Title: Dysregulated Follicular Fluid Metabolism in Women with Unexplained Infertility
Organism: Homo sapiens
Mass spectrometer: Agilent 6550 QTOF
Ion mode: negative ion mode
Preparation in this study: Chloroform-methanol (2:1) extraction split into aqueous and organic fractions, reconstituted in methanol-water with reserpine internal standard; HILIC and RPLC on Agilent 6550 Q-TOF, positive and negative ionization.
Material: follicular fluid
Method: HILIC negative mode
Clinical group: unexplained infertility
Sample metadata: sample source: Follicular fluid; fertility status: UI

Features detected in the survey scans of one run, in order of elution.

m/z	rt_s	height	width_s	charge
406.9031	1057	3.7e2	13	-
262.8539	1057	3.4e2	17	-
115.9206	1059	4.9e2	18	-
161.9469	1059	4.9e2	21	-
375.9002	1061	8.4e2	40	-
183.9130	1061	6.0e2	80	-
346.8927	1061	4.8e2	13	-
152.8836	1061	3.8e2	8	-
154.9584	1062	8.0e2	11	-
178.8249	1062	5.8e2	7	-
185.8764	1062	5.8e2	112	-
263.8897	1062	3.8e2	36	-
202.0532	1062	3.0e2	27	-
204.8256	1063	5.2e2	24	-
166.8649	1063	5.1e2	38	-
143.8884	1063	4.5e2	18	-
122.0250	1063	3.4e2	12	-
134.8935	1064	8.7e2	59	-
218.8082	1064	6.5e2	79	-
123.0083	1064	6.2e2	66	-
237.0916	1064	5.2e2	23	-
249.0347	1066	1.2e3	9	-
299.9519	1066	9.4e2	70	-
154.9472	1070	7.6e2	13	-
232.9292	1070	5.3e2	14	-
122.8943	1070	4.1e2	14	-
143.8673	1070	3.2e2	10	-
312.8822	1071	6.9e2	21	-
170.9867	1071	4.9e2	22	-
263.8506	1072	6.2e2	27	-
305.0492	1072	5.6e2	48	-
268.9670	1072	4.9e2	19	-
201.1036	1072	4.9e2	7	-
206.8243	1072	3.9e2	18	-
270.7989	1073	5.7e2	17	-
279.8576	1073	4.2e2	13	-
202.9612	1073	3.5e2	16	-
203.8316	1074	6.8e2	75	-
127.0036	1074	5.5e2	35	-
297.8212	1074	3.3e2	5	-
